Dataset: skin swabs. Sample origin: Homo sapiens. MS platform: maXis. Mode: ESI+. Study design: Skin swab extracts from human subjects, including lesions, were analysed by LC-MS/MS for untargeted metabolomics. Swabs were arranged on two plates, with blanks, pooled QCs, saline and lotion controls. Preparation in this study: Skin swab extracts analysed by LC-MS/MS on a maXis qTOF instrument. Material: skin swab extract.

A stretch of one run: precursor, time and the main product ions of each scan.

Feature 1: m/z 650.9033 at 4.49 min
ProductMz	abundance
87.041	0.419
89.057	0.351
133.086	1.000
147.099	0.247
177.113	0.970
191.126	0.519
193.047	0.475
221.139	0.239
235.155	0.285
249.169	0.296
317.208	0.432
327.192	0.250
367.237	0.302
425.261	0.266
642.393	0.408
648.432	0.525
648.936	0.283
650.907	0.831

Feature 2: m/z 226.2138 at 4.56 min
ProductMz	abundance
137.097	0.039
149.095	0.036
186.955	0.044
191.179	0.053
211.097	0.034
222.141	0.015
226.217	1.000

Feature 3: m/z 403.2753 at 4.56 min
ProductMz	abundance
89.063	0.052
147.043	0.052
177.110	0.050
184.169	0.034
191.126	0.033
211.132	0.032
226.216	1.000
227.214	0.146
242.161	0.045
254.207	0.072
270.243	0.822
271.245	0.110
273.163	0.034
291.162	0.042
333.133	0.046
361.243	0.053
379.266	0.036
403.278	0.288

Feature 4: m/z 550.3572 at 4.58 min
ProductMz	abundance
87.040	0.110
89.060	0.246
103.076	0.207
133.087	0.216
146.094	0.123
147.106	0.126
160.116	0.091
173.123	0.090
177.112	0.180
182.126	0.104
191.128	0.202
221.143	0.114
228.120	1.000
235.154	0.192
265.163	0.143
540.350	0.093
547.334	0.117
548.360	0.097

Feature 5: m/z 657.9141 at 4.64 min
ProductMz	abundance
85.065	0.237
89.060	0.476
133.085	1.000
175.115	0.281
177.120	0.300
191.125	0.270
240.234	0.287
249.175	0.290
279.183	0.300
293.203	0.251
319.190	0.239
341.208	0.278
365.276	0.958
366.277	0.386
646.918	0.329
649.414	0.258
655.436	0.290
655.950	0.234

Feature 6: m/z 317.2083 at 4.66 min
ProductMz	abundance
147.118	0.099
161.126	0.095
171.114	0.110
173.121	0.209
187.111	0.093
191.144	0.114
199.147	0.107
217.158	0.126
218.132	0.135
253.195	0.250
254.085	0.123
256.184	0.110
270.249	0.117
271.209	0.235
275.099	0.153
299.205	0.275
315.199	0.150
317.206	1.000

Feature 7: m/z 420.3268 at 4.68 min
ProductMz	abundance
111.079	0.510
146.080	0.624
156.115	0.525
173.127	0.787
184.152	0.596
188.121	0.681
189.112	0.610
203.120	1.000
227.179	0.659
243.249	0.915
248.143	0.532
290.107	0.610
291.099	0.688
303.154	0.659
359.196	0.574
371.286	0.695
386.153	0.553
418.246	0.610

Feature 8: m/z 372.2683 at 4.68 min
ProductMz	abundance
129.068	0.523
130.053	0.651
135.116	0.463
228.145	0.463
233.186	1.000
253.194	0.617
256.182	0.597
258.202	0.430
279.224	0.443
295.275	0.665
311.225	0.698
324.222	0.436
330.197	0.470
335.207	0.409
354.270	0.765
355.067	0.436
368.959	0.409
370.705	0.866

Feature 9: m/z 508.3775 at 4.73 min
ProductMz	abundance
81.085	0.033
89.058	0.041
97.096	0.036
133.084	0.124
161.130	0.037
162.108	0.032
165.094	0.042
177.115	0.037
190.110	0.062
195.112	0.034
270.243	0.062
294.194	0.137
313.170	0.036
322.196	0.054
401.295	0.032
433.328	0.038
488.309	0.069
508.382	1.000

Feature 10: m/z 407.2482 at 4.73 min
ProductMz	abundance
96.055	0.287
105.055	1.000
106.063	0.332
139.045	0.615
171.098	0.295
215.127	0.479
228.063	0.402
235.150	0.246
243.221	0.287
243.881	0.459
249.082	0.336
269.117	0.418
290.185	0.242
298.098	0.307
313.134	0.266
327.221	0.316
389.229	0.353
405.284	0.324

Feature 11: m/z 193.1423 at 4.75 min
ProductMz	abundance
82.066	0.559
83.073	1.000
84.078	0.610
119.082	0.278
123.085	0.155
142.076	0.245
149.026	0.226
152.966	0.079
153.995	0.177

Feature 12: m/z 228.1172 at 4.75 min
ProductMz	abundance
141.090	0.092
187.118	0.246
204.965	0.112
205.112	0.148
209.056	0.051
210.102	0.092
228.121	1.000

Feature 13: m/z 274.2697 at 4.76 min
ProductMz	abundance
80.946	0.194
190.121	0.163
193.123	0.130
212.237	1.000
213.240	0.421
215.127	0.137
227.175	0.182
229.967	0.132
230.977	0.161
239.061	0.047
241.044	0.187
255.215	0.187
255.249	0.149

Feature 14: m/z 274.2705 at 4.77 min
ProductMz	abundance
85.083	0.474
93.069	0.344
96.054	0.358
212.235	1.000
214.148	0.260
217.156	0.391
243.081	0.469
256.017	0.311
256.179	0.298
256.252	0.353

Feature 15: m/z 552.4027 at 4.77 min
ProductMz	abundance
89.061	0.164
103.076	0.151
119.086	0.215
147.102	0.248
165.099	0.177
179.124	0.145
215.108	0.145
228.123	0.192
229.122	0.201
234.145	0.143
242.239	0.138
254.143	0.171
265.170	0.135
381.112	0.128
417.292	0.133
507.299	0.151
543.866	0.126
552.408	1.000

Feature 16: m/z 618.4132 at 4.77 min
ProductMz	abundance
95.088	0.128
102.069	0.170
115.069	0.125
177.127	0.268
191.143	0.148
199.136	0.156
252.266	0.158
345.209	0.137
425.786	0.133
429.121	0.139
458.280	0.135
530.398	0.245
560.407	0.157
561.420	0.180
562.429	0.125
616.349	0.155
616.433	0.203
618.416	1.000

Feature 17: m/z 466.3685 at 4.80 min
ProductMz	abundance
100.079	0.322
101.058	0.281
125.056	0.275
127.096	0.266
133.092	0.306
153.111	0.325
175.094	0.309
177.108	0.306
191.123	0.263
249.166	0.522
298.185	0.272
318.258	0.291
327.218	0.303
330.302	1.000
331.323	0.284
375.278	0.312
419.366	0.266
464.360	0.628

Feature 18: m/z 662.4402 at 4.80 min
ProductMz	abundance
164.104	0.229
177.108	0.232
261.132	0.263
323.223	0.618
339.218	0.492
340.176	0.221
343.184	0.318
345.201	0.283
355.238	0.229
385.091	0.223
450.261	0.250
574.422	0.334
604.444	1.000
612.312	0.269
660.313	0.245
660.449	0.271
660.474	0.229
662.444	0.671

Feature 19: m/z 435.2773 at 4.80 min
ProductMz	abundance
95.090	0.623
133.102	0.811
143.106	0.648
166.107	0.623
185.153	0.804
228.120	1.000
233.075	0.795
237.166	0.730
263.194	0.770
265.135	0.746
267.217	0.648
301.220	0.672
321.118	0.680
386.159	0.656
389.262	0.697
392.283	0.804
418.281	0.877
433.263	0.845

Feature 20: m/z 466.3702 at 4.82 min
ProductMz	abundance
111.117	0.020
119.077	0.018
129.090	0.018
165.126	0.019
203.188	0.017
220.160	0.020
252.142	0.019
254.212	0.016
272.251	0.021
275.010	0.019
284.253	0.017
286.273	0.113
287.286	0.022
374.329	0.043
448.355	0.017
464.354	0.035
464.389	0.034
466.374	1.000

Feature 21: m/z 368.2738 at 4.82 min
ProductMz	abundance
107.080	0.404
167.107	1.000
177.119	0.296
178.125	0.265
183.105	0.277
195.101	0.458
219.137	0.304
224.106	0.469
285.187	0.762
322.207	0.850
331.185	0.781
337.188	0.454
347.197	0.350
349.198	0.477
351.213	0.465
353.273	0.323
366.286	0.435
368.269	0.531

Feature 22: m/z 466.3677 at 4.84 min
ProductMz	abundance
97.973	0.071
99.046	0.066
101.055	0.132
161.076	0.061
167.054	0.059
183.168	0.068
265.224	0.065
268.147	0.080
268.230	0.058
285.189	0.092
334.112	0.059
342.283	0.066
367.253	0.084
419.355	0.061
463.809	0.085
464.308	0.138
464.390	0.089
466.371	1.000

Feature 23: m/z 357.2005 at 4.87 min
ProductMz	abundance
121.100	0.102
191.113	0.113
201.123	0.090
204.018	0.103
211.146	0.120
226.232	0.082
228.078	0.103
228.122	0.118
253.194	0.067
287.263	0.069
297.031	0.071
305.085	0.068
305.235	0.139
337.150	0.096
339.231	0.088
341.208	0.075
355.181	0.294
357.197	1.000

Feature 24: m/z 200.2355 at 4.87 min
ProductMz	abundance
97.096	0.074
109.101	0.068
117.074	0.079
137.097	0.067
158.963	0.081
176.961	0.024
200.236	1.000

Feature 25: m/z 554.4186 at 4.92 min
ProductMz	abundance
87.042	0.168
139.041	0.089
177.110	0.220
193.062	0.089
205.110	0.088
220.158	0.132
228.120	0.141
243.152	0.091
311.224	0.105
343.207	0.094
350.220	0.088
374.323	0.107
375.337	0.086
437.247	0.135
531.984	0.098
552.320	0.108
552.431	0.138
554.427	1.000

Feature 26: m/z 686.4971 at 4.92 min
ProductMz	abundance
89.064	0.018
101.063	0.017
133.084	0.047
226.256	0.038
254.198	0.017
317.209	0.020
330.173	0.022
330.298	0.019
355.190	0.018
357.214	0.065
357.253	0.021
360.311	0.023
374.319	0.061
506.401	0.070
529.326	0.020
684.337	0.022
684.538	0.092
686.505	1.000

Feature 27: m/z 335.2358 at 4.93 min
ProductMz	abundance
85.027	0.375
97.028	0.231
109.029	0.135
127.038	0.483
145.047	0.684
146.055	0.131
163.061	0.260
171.117	0.152
172.125	0.095
187.149	0.156
253.198	0.107
257.190	0.096
271.207	0.396
289.209	0.185
301.190	0.090
317.211	1.000
318.214	0.203
333.206	0.243

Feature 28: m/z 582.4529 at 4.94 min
ProductMz	abundance
133.089	0.619
144.077	0.513
147.098	1.000
206.054	0.518
227.162	0.624
228.120	0.799
260.170	0.545
314.285	0.466
321.211	0.608
388.351	0.640
430.305	0.487
432.366	0.783
451.303	0.508
491.014	0.466
551.334	0.476
566.360	0.508
580.369	0.804
580.400	0.598

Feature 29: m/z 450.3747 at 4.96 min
ProductMz	abundance
101.059	0.036
145.037	0.020
147.111	0.015
212.237	0.299
214.238	0.024
254.247	0.018
256.210	0.021
261.227	0.023
272.256	0.018
306.111	0.017
321.248	0.015
331.139	0.016
359.217	0.021
376.159	0.018
381.193	0.024
415.787	0.023
433.264	0.024
450.380	1.000

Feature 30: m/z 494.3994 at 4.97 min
ProductMz	abundance
87.080	0.049
93.075	0.047
95.048	0.046
158.092	0.042
191.118	0.041
208.093	0.054
212.239	0.316
228.118	0.056
254.217	0.071
254.248	0.073
288.150	0.040
339.219	0.042
357.128	0.050
413.154	0.041
418.243	0.056
429.280	0.041
479.198	0.046
494.404	1.000
